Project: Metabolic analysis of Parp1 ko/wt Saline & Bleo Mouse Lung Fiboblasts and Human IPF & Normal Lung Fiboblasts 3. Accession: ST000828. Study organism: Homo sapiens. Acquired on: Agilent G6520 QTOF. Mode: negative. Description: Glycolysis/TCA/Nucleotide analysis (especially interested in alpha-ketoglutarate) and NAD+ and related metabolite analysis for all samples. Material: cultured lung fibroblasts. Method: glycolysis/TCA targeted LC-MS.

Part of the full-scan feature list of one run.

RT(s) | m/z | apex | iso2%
1157 | 112.011 | 5.7e2 | -
1158 | 147.030 | 1.3e3 | -
1158 | 179.027 | 1.1e3 | -
1158 | 305.024 | 7.8e2 | -
1158 | 1008.005 | 6.6e2 | -
1159 | 96.969 | 6.0e2 | -
1160 | 411.077 | 1.2e3 | -
1160 | 199.044 | 1.1e3 | -
1160 | 286.924 | 7.6e2 | -
1160 | 90.019 | 7.4e2 | -
1161 | 742.065 | 1.3e3 | -
1161 | 176.986 | 8.1e2 | -
1162 | 134.037 | 1.3e3 | -
1162 | 273.001 | 6.2e2 | -
1162 | 330.906 | 5.8e2 | -
1163 | 264.952 | 5.8e2 | -
1165 | 402.991 | 1.2e3 | -
1166 | 616.981 | 1.4e3 | -
1166 | 300.014 | 6.0e2 | -
1167 | 132.937 | 1.3e3 | -
1167 | 206.968 | 9.0e2 | -
1167 | 150.941 | 5.9e2 | -
1168 | 654.935 | 6.3e2 | -
1169 | 176.983 | 9.7e2 | -
1169 | 261.061 | 8.5e2 | -
1169 | 188.901 | 6.9e2 | -
1170 | 606.001 | 1.3e3 | -
1170 | 402.997 | 1.1e3 | -
1170 | 958.234 | 6.9e2 | -
1171 | 85.029 | 1.1e3 | -
1171 | 984.005 | 1.1e3 | -
1171 | 176.843 | 9.1e2 | -
1172 | 284.269 | 9.1e2 | -
1172 | 171.137 | 8.2e2 | -
1172 | 155.945 | 6.3e2 | -
1174 | 210.994 | 5.8e2 | -
1175 | 176.839 | 8.0e2 | -
1176 | 1063.019 | 7.4e2 | -
1176 | 121.031 | 7.2e2 | -
1177 | 168.912 | 1.3e3 | -
1177 | 685.198 | 9.7e2 | -
1177 | 403.005 | 8.7e2 | -
1177 | 270.934 | 7.7e2 | -
1177 | 909.052 | 6.0e2 | -
1177 | 439.967 | 5.8e2 | -
1178 | 168.990 | 1.2e3 | -
1178 | 982.290 | 8.4e2 | -
1178 | 180.838 | 6.2e2 | -
1178 | 299.001 | 6.1e2 | -
1179 | 168.988 | 1.2e3 | -
1179 | 176.043 | 8.3e2 | -
1179 | 330.908 | 8.1e2 | -
1179 | 235.179 | 7.1e2 | -
1179 | 209.934 | 5.8e2 | -
1180 | 192.901 | 9.6e2 | -
1180 | 233.922 | 7.5e2 | -
1181 | 439.961 | 6.5e2 | -
1181 | 325.014 | 6.2e2 | -
1183 | 174.828 | 8.3e2 | -
1183 | 171.101 | 7.2e2 | -
1183 | 325.022 | 7.0e2 | -
1185 | 470.256 | 6.5e2 | -
1186 | 581.953 | 1.3e3 | -
1186 | 984.006 | 1.3e3 | -
1186 | 168.836 | 1.2e3 | -
1186 | 281.247 | 9.6e2 | -
1186 | 940.003 | 8.6e2 | -
1186 | 1040.319 | 7.7e2 | -
1186 | 118.970 | 7.5e2 | -
1186 | 223.019 | 7.4e2 | -
1186 | 961.004 | 6.8e2 | -
1186 | 156.946 | 6.7e2 | -
1186 | 989.000 | 6.1e2 | -
1186 | 603.958 | 5.7e2 | -
1186 | 796.021 | 5.7e2 | -
1187 | 152.938 | 8.2e2 | -
1188 | 489.272 | 6.8e2 | -
1188 | 433.293 | 6.0e2 | -
1189 | 176.985 | 8.3e2 | -
1189 | 150.942 | 5.8e2 | -
1190 | 138.858 | 7.2e2 | -
1191 | 116.969 | 9.9e2 | -
1191 | 229.013 | 8.8e2 | -
1191 | 263.047 | 6.5e2 | -
1192 | 470.255 | 7.0e2 | -
1193 | 292.890 | 6.6e2 | -
1194 | 270.931 | 8.2e2 | -
1195 | 261.057 | 1.2e3 | -
1195 | 233.923 | 7.1e2 | -
1195 | 1177.242 | 6.2e2 | -
1195 | 728.987 | 5.7e2 | -
1196 | 248.041 | 8.1e2 | -
1196 | 176.980 | 6.5e2 | -
1197 | 230.915 | 7.1e2 | -
1201 | 227.200 | 6.1e2 | -
1201 | 489.272 | 5.7e2 | -
1202 | 192.958 | 1.4e3 | -
1202 | 521.930 | 1.1e3 | -
1202 | 171.138 | 7.6e2 | -
1202 | 176.043 | 6.9e2 | -
